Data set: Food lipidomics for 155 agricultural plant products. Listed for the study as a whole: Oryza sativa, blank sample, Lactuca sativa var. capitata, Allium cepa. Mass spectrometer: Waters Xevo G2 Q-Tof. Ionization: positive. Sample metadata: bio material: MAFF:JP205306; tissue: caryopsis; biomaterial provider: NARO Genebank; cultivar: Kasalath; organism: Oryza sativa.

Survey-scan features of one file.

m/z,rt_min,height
1003.929,11.74,6.9e2
274.166,11.75,1.2e3
371.317,11.75,1.1e3
229.190,11.75,8.5e2
1054.964,11.75,7.1e2
101.060,11.75,6.1e2
1029.975,11.75,5.9e2
211.133,11.76,1.3e3
876.805,11.76,1.1e3
965.911,11.76,1.0e3
195.117,11.76,9.4e2
1029.946,11.76,1.6e3
187.128,11.76,6.0e2
139.047,11.76,6.8e2
171.150,11.77,8.9e2
449.336,11.77,7.0e2
420.319,11.77,1.3e3
199.099,11.77,6.8e2
399.346,11.78,1.3e3
167.107,11.78,7.1e2
1193.085,11.78,6.4e2
157.087,11.78,1.2e3
207.153,11.78,7.3e2
197.122,11.80,6.5e2
1011.873,11.81,6.9e2
996.896,11.82,1.3e3
413.267,11.83,6.3e2
205.084,11.83,6.2e2
428.379,11.83,6.0e2
183.101,11.84,6.6e2
237.147,11.84,6.0e2
123.084,11.86,7.5e2
1031.965,11.87,1.4e3
420.318,11.87,1.1e3
1058.962,11.87,9.3e2
1042.970,11.88,8.6e2
155.105,11.88,7.0e2
1037.877,11.90,1.1e3
371.308,11.90,8.2e2
1060.963,11.90,6.2e2
444.404,11.92,1.0e3
207.161,11.92,9.5e2
1057.985,11.92,1.6e3
1023.922,11.93,8.1e2
1058.990,11.95,1.1e3
874.773,11.95,5.9e2
157.088,11.96,8.0e2
195.121,11.97,9.1e2
1037.891,11.97,7.6e2
188.959,11.98,1.6e3
187.094,11.98,9.1e2
1044.987,11.98,7.4e2
371.315,11.98,7.2e2
156.114,11.98,7.7e2
1021.899,11.99,1.4e3
1022.917,11.99,9.5e2
183.101,11.99,7.2e2
213.114,11.99,6.8e2
338.337,12.00,7.2e2
427.384,12.00,1.6e3
1069.002,12.01,9.3e2
1022.902,12.01,9.0e2
421.317,12.01,6.3e2
1058.994,12.01,9.8e2
1068.963,12.01,7.5e2
309.226,12.02,7.4e2
171.152,12.02,9.5e2
171.106,12.02,7.1e2
241.142,12.02,5.9e2
399.351,12.03,1.5e3
293.172,12.04,6.7e2
153.093,12.04,6.5e2
309.230,12.04,6.1e2
171.149,12.04,1.4e3
1068.986,12.04,8.8e2
102.095,12.04,8.4e2
114.093,12.04,6.6e2
227.128,12.05,1.2e3
129.100,12.05,9.7e2
239.129,12.05,8.9e2
199.170,12.05,6.5e2
187.131,12.05,6.1e2
211.133,12.06,8.2e2
205.087,12.07,8.8e2
428.380,12.07,7.7e2
1030.964,12.07,6.3e2
444.413,12.07,6.1e2
267.161,12.08,6.7e2
371.317,12.08,8.8e2
309.221,12.08,6.4e2
449.330,12.08,6.4e2
427.379,12.08,1.3e3
155.108,12.09,7.2e2
269.248,12.09,7.2e2
190.955,12.09,9.8e2
195.130,12.09,8.1e2
1085.000,12.09,7.5e2
399.339,12.10,1.1e3
269.135,12.10,7.3e2
117.089,12.10,6.6e2
1031.960,12.10,6.4e2
1017.979,12.10,1.4e3
115.077,12.10,8.8e2
114.091,12.11,7.0e2
900.803,12.11,6.5e2
255.162,12.11,6.5e2
1004.970,12.13,9.5e2
171.104,12.13,6.8e2
237.173,12.13,6.3e2
1044.972,12.13,8.8e2
190.959,12.14,1.2e3
450.334,12.14,7.4e2
239.131,12.14,7.2e2
399.346,12.14,1.3e3
237.167,12.14,9.3e2
1004.959,12.14,9.3e2
207.160,12.14,7.1e2
195.123,12.14,6.9e2
449.341,12.15,9.9e2
102.092,12.15,8.8e2
129.106,12.15,1.1e3
211.133,12.15,8.5e2
171.136,12.15,7.8e2
227.128,12.16,1.0e3
1042.978,12.17,1.3e3
414.258,12.18,7.0e2
260.151,12.18,6.7e2
244.156,12.18,6.1e2
371.312,12.19,1.1e3
157.091,12.20,9.4e2
103.113,12.20,1.4e3
185.119,12.20,7.7e2
151.096,12.20,1.2e3
309.222,12.20,1.2e3
371.318,12.21,8.1e2
413.259,12.21,6.6e2
229.143,12.21,7.0e2
171.101,12.22,6.3e2
1031.967,12.22,6.0e2
190.957,12.22,1.4e3
255.161,12.22,6.2e2
229.146,12.23,6.3e2
211.132,12.23,1.3e3
399.342,12.23,1.3e3
900.786,12.23,6.5e2
251.185,12.23,1.7e3
420.319,12.23,1.7e3
444.410,12.23,6.3e2
237.166,12.24,7.5e2
193.145,12.24,1.0e3
338.343,12.24,7.2e2
237.180,12.24,5.9e2
195.121,12.25,7.8e2
274.163,12.25,6.6e2
193.140,12.26,8.2e2
413.260,12.27,9.9e2
371.314,12.27,8.3e2
309.225,12.27,6.2e2
227.128,12.28,1.0e3
199.169,12.28,6.3e2
266.167,12.29,9.2e2
485.426,12.29,6.8e2
399.345,12.29,1.6e3
280.159,12.29,8.6e2
293.176,12.30,6.3e2
142.122,12.30,6.0e2
169.087,12.30,1.4e3
400.356,12.30,6.2e2
205.088,12.30,9.1e2
1030.971,12.30,7.7e2
875.787,12.30,6.4e2
183.101,12.31,1.3e3
129.106,12.31,1.2e3
197.115,12.31,8.8e2
450.368,12.31,6.9e2
207.156,12.31,6.0e2
193.142,12.31,1.0e3
207.161,12.32,6.0e2
399.351,12.32,1.1e3
215.129,12.32,6.8e2
166.956,12.33,5.9e2
151.098,12.33,9.9e2
171.153,12.33,9.2e2
157.085,12.34,8.7e2
195.121,12.34,8.6e2
185.117,12.34,7.3e2
449.338,12.34,7.9e2
251.188,12.35,1.7e3
171.102,12.35,7.5e2
413.261,12.35,7.6e2
255.119,12.35,6.7e2
267.156,12.36,9.2e2
209.125,12.36,8.3e2
428.374,12.36,1.0e3
309.233,12.36,7.1e2
156.114,12.37,6.2e2
195.126,12.37,6.6e2
393.291,12.38,9.7e2
115.077,12.38,7.9e2
450.349,12.39,7.4e2
413.268,12.39,7.4e2
111.083,12.39,6.2e2
399.347,12.40,1.3e3
183.104,12.40,6.8e2
171.149,12.41,1.1e3
211.135,12.41,9.1e2
193.140,12.41,8.3e2
167.108,12.41,6.2e2
183.101,12.41,1.1e3
246.169,12.41,7.4e2
193.146,12.43,1.1e3
413.262,12.43,9.5e2
309.225,12.43,7.8e2
139.041,12.43,6.0e2
211.131,12.44,9.8e2
400.356,12.44,6.0e2
185.120,12.44,5.9e2
309.229,12.44,7.4e2
874.773,12.44,6.2e2
111.090,12.45,5.9e2
207.159,12.45,7.4e2
444.399,12.46,1.3e3
199.135,12.46,7.8e2
139.048,12.46,7.0e2
197.116,12.46,7.3e2
213.115,12.46,6.9e2
338.348,12.46,6.6e2
195.124,12.47,8.7e2
227.126,12.47,1.1e3
399.347,12.47,1.7e3
400.348,12.48,9.4e2
517.297,12.48,8.5e2
167.109,12.48,7.9e2
129.102,12.49,1.5e3
207.158,12.49,8.7e2
113.061,12.49,6.2e2
371.311,12.49,8.8e2
199.096,12.49,7.2e2
213.149,12.50,1.2e3
169.089,12.50,1.0e3
185.119,12.50,7.2e2
111.092,12.50,6.0e2
102.092,12.51,7.1e2
193.139,12.51,1.4e3
444.405,12.51,1.3e3
225.108,12.51,8.7e2
413.269,12.51,6.8e2
449.362,12.51,6.7e2
211.129,12.52,6.4e2
449.345,12.52,9.5e2
229.138,12.52,8.0e2
519.288,12.52,6.1e2
188.961,12.52,1.0e3
416.377,12.53,8.7e2
876.786,12.53,6.2e2
171.148,12.54,1.2e3
1019.979,12.54,1.0e3
166.957,12.54,6.0e2
517.299,12.55,5.9e2
135.102,12.55,6.4e2
251.186,12.56,1.5e3
167.036,12.56,8.1e2
1024.924,12.56,8.8e2
157.078,12.56,7.1e2
427.369,12.57,1.3e3
1019.986,12.57,1.2e3
413.264,12.57,1.0e3
252.193,12.57,8.3e2
193.142,12.57,1.1e3
155.105,12.57,7.0e2
338.344,12.57,6.6e2
255.158,12.58,6.5e2
251.182,12.59,1.5e3
237.171,12.59,6.9e2
183.104,12.59,7.6e2
207.161,12.59,7.2e2
229.202,12.59,1.1e3
444.407,12.59,7.9e2
279.179,12.59,7.5e2
229.139,12.59,6.7e2
205.086,12.60,8.7e2
449.336,12.60,6.4e2
213.112,12.60,6.1e2
155.109,12.60,6.0e2
261.151,12.61,7.1e2
225.110,12.61,7.9e2
130.159,12.61,7.6e2
185.082,12.61,6.1e2
413.260,12.63,5.9e2
1045.979,12.63,1.1e3
167.107,12.63,8.4e2
1019.966,12.64,1.5e3
193.143,12.64,1.1e3
229.143,12.64,8.2e2
121.120,12.64,1.7e3
183.101,12.64,9.3e2
1019.996,12.64,7.5e2
399.356,12.64,6.8e2
421.326,12.65,1.2e3
169.087,12.65,1.1e3
420.319,12.66,1.3e3
171.101,12.66,7.9e2
171.150,12.66,1.3e3
207.151,12.66,8.0e2
151.097,12.67,1.2e3
211.133,12.67,9.4e2
1045.997,12.67,6.6e2
227.129,12.68,1.2e3
187.129,12.68,8.2e2
1019.977,12.68,8.0e2
1044.976,12.68,6.4e2
195.122,12.68,9.6e2
166.956,12.68,8.4e2
237.171,12.68,6.4e2
152.069,12.69,6.5e2
188.960,12.70,1.3e3
229.106,12.70,6.0e2
169.085,12.70,1.1e3
371.316,12.70,9.1e2
195.137,12.71,9.7e2
413.269,12.71,8.4e2
185.112,12.71,8.2e2
199.174,12.71,7.8e2
155.108,12.72,9.3e2
181.086,12.73,8.1e2
416.375,12.73,7.9e2
141.090,12.73,7.8e2
399.347,12.73,8.8e2
229.139,12.73,7.4e2
181.121,12.73,6.9e2
157.086,12.73,1.1e3
195.124,12.74,8.0e2
441.300,12.74,6.8e2
309.231,12.74,8.8e2
198.158,12.74,7.3e2
420.321,12.75,8.5e2
267.147,12.75,7.7e2
288.181,12.75,6.7e2
183.102,12.75,9.7e2
167.107,12.75,7.3e2
211.135,12.76,9.4e2
225.114,12.76,7.3e2
171.147,12.76,1.2e3
255.158,12.76,7.7e2
260.151,12.76,6.4e2
139.050,12.77,6.6e2
302.197,12.77,6.1e2
392.286,12.78,1.1e3
235.134,12.79,7.3e2
269.178,12.79,6.0e2
251.191,12.79,1.3e3
244.155,12.79,7.6e2
237.173,12.79,7.6e2
185.118,12.79,7.4e2
371.311,12.79,6.1e2
193.144,12.80,9.0e2
151.096,12.80,7.1e2
183.094,12.81,1.0e3
195.125,12.82,6.5e2
234.053,12.82,1.3e3
257.138,12.82,8.4e2
127.075,12.83,8.3e2
213.114,12.83,9.0e2
279.159,12.83,1.5e3
211.131,12.83,1.1e3
201.113,12.83,7.1e2
211.100,12.83,6.4e2
215.024,12.84,9.9e2
185.118,12.84,1.1e3
513.846,12.85,6.4e2
139.046,12.86,9.9e2
157.092,12.86,9.3e2
209.111,12.86,8.2e2
241.141,12.86,7.6e2
260.153,12.87,9.7e2
251.188,12.87,1.2e3
119.089,12.87,7.9e2
527.858,12.88,1.3e3
225.111,12.88,1.1e3
237.151,12.88,9.0e2
195.135,12.88,7.1e2
874.769,12.88,6.8e2
495.829,12.88,6.7e2
229.105,12.88,6.0e2
205.088,12.88,7.0e2
183.102,12.88,1.2e3
213.144,12.88,9.9e2
123.081,12.89,1.2e3
101.059,12.89,8.2e2
239.122,12.89,7.1e2
157.090,12.89,7.1e2
297.171,12.89,5.9e2
129.105,12.90,1.5e3
255.159,12.90,1.1e3
253.142,12.90,1.0e3
146.979,12.90,6.9e2
156.077,12.90,9.8e2
149.025,12.91,1.3e3
260.148,12.91,7.9e2
209.117,12.91,8.9e2
